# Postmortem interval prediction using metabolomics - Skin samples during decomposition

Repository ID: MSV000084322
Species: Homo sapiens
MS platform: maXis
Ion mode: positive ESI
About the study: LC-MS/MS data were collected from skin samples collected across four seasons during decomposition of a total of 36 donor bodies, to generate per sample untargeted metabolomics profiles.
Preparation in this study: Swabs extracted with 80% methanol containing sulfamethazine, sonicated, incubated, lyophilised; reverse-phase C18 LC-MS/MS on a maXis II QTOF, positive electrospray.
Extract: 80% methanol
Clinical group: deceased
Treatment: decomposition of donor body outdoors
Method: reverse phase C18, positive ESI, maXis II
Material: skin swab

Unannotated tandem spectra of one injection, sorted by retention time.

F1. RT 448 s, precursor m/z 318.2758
149.041 (36), 149.050 (43), 150.061 (24), 151.071 (45), 254.156 (16), 277.214 (28), 301.150 (8), 316.293 (17), 318.277 (999)

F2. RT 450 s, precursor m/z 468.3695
111.119 (102), 121.100 (114), 139.111 (199), 141.090 (110), 154.121 (681), 155.117 (225), 165.105 (107), 165.134 (145), 173.116 (117), 188.128 (999), 189.118 (110), 195.111 (122), 203.172 (115), 212.066 (123), 231.200 (127), 248.163 (138), 256.236 (118), 257.201 (105), 261.109 (137), 276.196 (123), 277.222 (249), 278.215 (114), 279.216 (114), 279.248 (110), 280.235 (112), 283.159 (105), 291.204 (109), 293.214 (262), 295.234 (224), 297.255 (110), 298.280 (105), 348.007 (127), 449.332 (125), 450.383 (120), 465.314 (166), 466.328 (214)

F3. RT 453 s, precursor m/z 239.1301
85.099 (101), 105.029 (237), 109.106 (89), 117.091 (169), 118.095 (100), 123.045 (111), 162.927 (52), 163.037 (94), 163.077 (999), 164.078 (100), 179.126 (62), 217.076 (72), 223.145 (70)

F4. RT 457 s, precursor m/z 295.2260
81.071 (96), 91.044 (145), 95.088 (131), 97.105 (255), 99.074 (133), 100.078 (113), 107.078 (98), 121.103 (101), 123.063 (115), 125.099 (124), 133.102 (110), 139.056 (101), 149.095 (131), 151.096 (180), 151.117 (96), 153.076 (145), 159.111 (99), 165.128 (140), 166.165 (94), 167.108 (103), 169.136 (129), 180.175 (113), 183.142 (305), 189.112 (174), 233.213 (112), 247.209 (125), 263.237 (101), 265.250 (117), 275.203 (117), 275.253 (194), 277.185 (105), 277.219 (999), 278.227 (190), 279.225 (295), 293.083 (113), 293.217 (455)

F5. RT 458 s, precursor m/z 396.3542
116.021 (56), 121.096 (58), 123.115 (80), 127.116 (71), 130.075 (87), 132.047 (84), 132.101 (317), 139.102 (62), 139.985 (75), 141.091 (104), 149.078 (82), 158.109 (65), 168.115 (108), 171.125 (49), 175.141 (57), 176.089 (53), 181.167 (53), 183.161 (66), 196.076 (51), 198.146 (86), 219.217 (65), 225.144 (54), 234.162 (54), 239.053 (62), 251.200 (52), 278.200 (139), 338.177 (61), 339.349 (67), 354.301 (51), 377.232 (78), 377.327 (122), 378.333 (157), 394.215 (57), 394.261 (57), 394.335 (124), 396.349 (999)

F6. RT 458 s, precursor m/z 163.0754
105.029 (403), 105.091 (35), 163.079 (999)

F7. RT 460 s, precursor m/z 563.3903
149.131 (84), 159.140 (69), 165.090 (449), 167.142 (62), 173.117 (122), 207.136 (999), 249.106 (109), 249.149 (228), 251.128 (386), 252.124 (108), 261.118 (79), 265.139 (65), 265.261 (180), 266.158 (136), 267.157 (362), 268.162 (112), 281.142 (149), 283.268 (122), 298.141 (667), 299.146 (92), 309.291 (74), 325.202 (79), 337.106 (74), 337.212 (88), 349.234 (70), 351.254 (66), 393.262 (62), 395.239 (67), 409.256 (153), 410.260 (65), 560.364 (85), 560.405 (115), 560.443 (71), 561.326 (63), 561.430 (231), 563.391 (840)

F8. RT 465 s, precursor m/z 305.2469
109.067 (81), 111.041 (79), 135.033 (94), 145.096 (84), 208.215 (91), 239.115 (69), 260.199 (86), 263.243 (77), 266.040 (31), 284.060 (53), 289.184 (148), 289.213 (56), 303.202 (71), 305.250 (999)

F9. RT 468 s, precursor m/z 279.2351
81.062 (195), 93.069 (359), 95.084 (222), 111.079 (199), 123.107 (265), 123.123 (265), 135.120 (191), 151.151 (273), 153.092 (180), 154.092 (234), 159.096 (203), 163.115 (277), 165.117 (211), 167.136 (129), 176.141 (234), 179.147 (78), 189.134 (199), 194.171 (168), 195.140 (160), 195.995 (195), 197.136 (148), 203.110 (238), 205.080 (195), 207.175 (144), 209.149 (414), 233.213 (211), 243.213 (386), 245.198 (129), 245.223 (160), 251.238 (293), 259.207 (137), 261.212 (176), 262.216 (113), 277.269 (199), 279.234 (999)

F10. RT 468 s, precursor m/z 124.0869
84.062 (207), 124.085 (999)

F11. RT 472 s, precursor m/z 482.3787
89.061 (58), 99.036 (57), 109.087 (42), 109.102 (47), 111.114 (47), 113.029 (52), 114.052 (113), 155.106 (175), 155.134 (60), 156.170 (58), 161.076 (43), 163.149 (41), 165.124 (57), 168.136 (999), 169.139 (149), 172.172 (41), 173.114 (92), 180.098 (57), 185.136 (75), 193.151 (46), 202.144 (517), 203.135 (103), 204.148 (41), 221.181 (56), 279.220 (71), 281.254 (48), 282.136 (46), 295.201 (42), 297.278 (42), 352.222 (43), 421.230 (50), 464.346 (75), 465.292 (42), 465.349 (61), 480.321 (62), 482.384 (115)

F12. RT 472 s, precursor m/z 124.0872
123.091 (139), 124.056 (107), 124.088 (999)

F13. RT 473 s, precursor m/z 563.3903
98.106 (65), 99.079 (67), 115.046 (63), 123.118 (109), 133.107 (75), 153.130 (67), 161.098 (80), 179.144 (109), 189.112 (105), 191.077 (73), 207.102 (76), 207.139 (194), 225.111 (97), 226.205 (65), 247.237 (125), 251.125 (148), 266.247 (72), 277.212 (101), 283.272 (120), 291.198 (86), 295.206 (71), 313.177 (67), 317.213 (88), 319.233 (85), 325.198 (61), 359.361 (63), 379.213 (61), 509.224 (61), 543.371 (72), 560.328 (84), 560.382 (146), 560.418 (115), 561.366 (83), 561.401 (130), 561.483 (70), 563.395 (999)

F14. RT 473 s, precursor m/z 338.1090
82.040 (41), 93.067 (52), 94.042 (50), 95.093 (61), 97.087 (61), 97.098 (89), 161.141 (33), 180.182 (79), 185.173 (26), 203.145 (52), 214.148 (76), 221.228 (34), 239.197 (51), 245.229 (72), 279.184 (54), 280.229 (47), 303.246 (57), 312.330 (37), 336.175 (69), 336.285 (28), 338.110 (999)

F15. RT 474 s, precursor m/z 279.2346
135.120 (236), 137.129 (191), 151.152 (168), 163.098 (156), 173.136 (214), 192.046 (130), 192.249 (42), 210.124 (202), 235.136 (195), 277.217 (187), 279.235 (999)

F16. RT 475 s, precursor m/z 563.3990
135.113 (101), 149.084 (117), 179.073 (122), 180.106 (111), 194.095 (160), 195.121 (104), 203.147 (104), 205.132 (117), 207.102 (244), 207.139 (288), 219.104 (108), 221.986 (119), 223.098 (124), 224.133 (126), 242.142 (129), 250.190 (101), 251.126 (142), 263.245 (119), 267.151 (244), 270.187 (99), 277.188 (149), 277.235 (128), 278.219 (131), 279.241 (194), 295.232 (205), 298.155 (99), 311.229 (101), 325.200 (217), 350.271 (111), 547.415 (230), 560.356 (147), 560.438 (99), 560.460 (106), 561.361 (282), 561.414 (131), 563.404 (999)

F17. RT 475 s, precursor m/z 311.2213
93.064 (762), 97.029 (655), 97.097 (558), 109.092 (494), 119.085 (623), 121.106 (719), 123.068 (601), 136.115 (462), 139.112 (569), 151.099 (601), 153.091 (494), 162.127 (655), 164.157 (537), 181.161 (462), 202.140 (462), 211.143 (526), 211.173 (419), 218.182 (429), 233.228 (483), 242.252 (913), 243.247 (569), 255.119 (419), 257.195 (440), 263.244 (376), 268.986 (462), 271.262 (891), 275.196 (837), 291.200 (999), 292.176 (515), 293.197 (440), 293.221 (515), 294.208 (515), 294.285 (505), 295.209 (580), 309.161 (398), 311.217 (633)

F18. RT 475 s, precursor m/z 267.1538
95.083 (79), 213.175 (127), 246.249 (103), 249.198 (145), 251.169 (90), 265.256 (110), 267.151 (999)

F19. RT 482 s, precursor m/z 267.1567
167.133 (163), 206.189 (60), 215.181 (156), 233.215 (123), 248.229 (183), 249.149 (246), 251.165 (159), 265.234 (136), 267.156 (999)

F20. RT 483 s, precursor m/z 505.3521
95.086 (74), 97.081 (58), 105.074 (82), 175.148 (53), 185.140 (69), 191.116 (51), 205.199 (62), 207.107 (55), 213.156 (55), 227.161 (67), 230.157 (56), 247.158 (53), 247.234 (69), 249.083 (54), 251.236 (73), 255.149 (62), 256.179 (62), 271.153 (49), 277.230 (55), 281.178 (50), 286.254 (80), 307.238 (55), 311.244 (87), 361.254 (130), 361.268 (148), 362.246 (51), 362.270 (60), 411.358 (90), 432.315 (60), 446.362 (71), 487.328 (53), 502.383 (99), 503.317 (58), 503.356 (98), 503.423 (55), 505.352 (999)

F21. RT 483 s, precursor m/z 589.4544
93.073 (298), 125.102 (380), 136.078 (344), 137.134 (298), 139.072 (339), 151.079 (267), 163.103 (276), 165.130 (321), 185.138 (294), 189.123 (312), 191.096 (330), 197.095 (276), 197.138 (289), 217.150 (280), 267.152 (289), 277.204 (316), 279.235 (271), 291.202 (724), 292.202 (791), 293.209 (999), 295.217 (570), 309.214 (624), 319.229 (683), 335.226 (371), 337.237 (420), 355.147 (298), 391.361 (335), 416.337 (289), 437.342 (289), 477.405 (371), 544.444 (276), 571.480 (262), 572.342 (289), 586.369 (429), 587.424 (954), 587.485 (298)

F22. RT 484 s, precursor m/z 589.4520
95.087 (428), 96.054 (339), 123.122 (627), 149.098 (367), 165.026 (422), 203.118 (450), 237.009 (455), 245.232 (505), 250.214 (344), 251.205 (416), 256.994 (544), 257.035 (389), 261.223 (378), 277.209 (972), 279.224 (639), 291.198 (555), 292.202 (999), 293.213 (572), 294.184 (372), 296.237 (594), 308.214 (344), 310.202 (527), 311.263 (411), 319.225 (433), 323.103 (355), 334.229 (444), 335.219 (416), 336.270 (383), 411.375 (455), 426.318 (383), 452.284 (350), 491.382 (378), 571.477 (422), 573.455 (872), 586.428 (428), 587.434 (599)

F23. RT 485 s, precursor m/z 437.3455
109.066 (20), 141.090 (12), 160.906 (27), 189.020 (46), 191.101 (26), 204.187 (26), 213.127 (50), 229.150 (21), 232.133 (31), 240.185 (19), 255.176 (27), 264.215 (27), 266.143 (28), 266.264 (16), 267.162 (28), 279.225 (40), 281.132 (27), 296.185 (26), 305.322 (28), 309.238 (42), 316.208 (17), 321.219 (23), 322.282 (24), 323.246 (21), 334.237 (31), 366.380 (29), 403.286 (27), 404.308 (38), 407.295 (27), 417.345 (62), 419.335 (23), 420.308 (22), 420.344 (20), 435.345 (45), 435.420 (17), 437.345 (999)

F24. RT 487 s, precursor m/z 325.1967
93.073 (144), 135.122 (110), 136.123 (91), 139.027 (68), 177.170 (68), 179.117 (118), 212.196 (60), 226.221 (47), 239.202 (89), 240.015 (115), 251.208 (49), 265.257 (81), 281.113 (66), 309.207 (21), 323.287 (53), 325.200 (999)

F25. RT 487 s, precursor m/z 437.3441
125.100 (494), 141.090 (494), 154.124 (888), 155.104 (323), 157.114 (525), 163.141 (414), 168.106 (505), 170.132 (867), 173.116 (696), 173.141 (484), 174.144 (474), 189.132 (595), 193.098 (383), 198.111 (404), 203.170 (272), 212.865 (182), 213.105 (797), 219.140 (636), 263.277 (555), 277.217 (787), 279.102 (494), 287.231 (293), 289.242 (414), 294.253 (484), 295.235 (464), 296.201 (616), 299.202 (414), 321.249 (656), 336.136 (535), 376.359 (595), 383.297 (293), 385.252 (424), 421.235 (373), 422.357 (676), 435.323 (999)

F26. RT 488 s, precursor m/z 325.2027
95.086 (153), 97.067 (103), 114.091 (90), 137.099 (97), 176.119 (115), 212.007 (101), 237.187 (84), 277.207 (136), 280.166 (113), 285.273 (84), 305.149 (122), 325.202 (999)

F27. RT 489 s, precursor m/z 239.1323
105.040 (112), 123.044 (29), 163.070 (999), 164.071 (120), 164.091 (104)

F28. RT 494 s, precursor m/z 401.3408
107.078 (278), 110.106 (320), 121.103 (305), 149.132 (267), 161.137 (235), 177.131 (203), 206.182 (123), 209.178 (262), 213.095 (267), 216.188 (278), 225.154 (246), 229.139 (203), 229.189 (358), 239.239 (337), 247.170 (251), 256.195 (256), 265.255 (187), 271.189 (208), 272.210 (529), 297.254 (208), 303.267 (288), 341.279 (128), 342.330 (267), 361.277 (235), 365.315 (214), 381.235 (192), 381.322 (385), 383.312 (310), 384.331 (230), 385.316 (187), 392.929 (96), 399.253 (438), 399.312 (999), 399.356 (278)

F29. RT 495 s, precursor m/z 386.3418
95.084 (186), 105.067 (47), 111.116 (220), 122.093 (567), 123.057 (292), 129.090 (224), 133.101 (296), 146.041 (305), 183.090 (229), 190.105 (254), 195.145 (233), 209.123 (165), 220.207 (318), 249.083 (182), 259.118 (169), 302.172 (262), 326.350 (157), 367.322 (135), 368.224 (110), 370.323 (165), 380.891 (161), 384.252 (144), 386.336 (999)

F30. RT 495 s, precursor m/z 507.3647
103.053 (446), 127.108 (416), 133.107 (378), 155.108 (439), 166.100 (356), 170.119 (605), 171.090 (484), 175.115 (363), 185.144 (999), 192.130 (507), 195.105 (424), 205.142 (515), 207.146 (363), 208.138 (492), 211.131 (356), 213.100 (378), 213.152 (484), 224.174 (416), 226.177 (416), 228.114 (492), 228.166 (704), 229.183 (348), 235.150 (393), 239.124 (409), 250.129 (386), 251.213 (424), 255.157 (462), 265.193 (537), 293.227 (371), 313.259 (409), 337.265 (515), 373.294 (378), 473.353 (393), 491.386 (462), 493.397 (552), 504.380 (666)
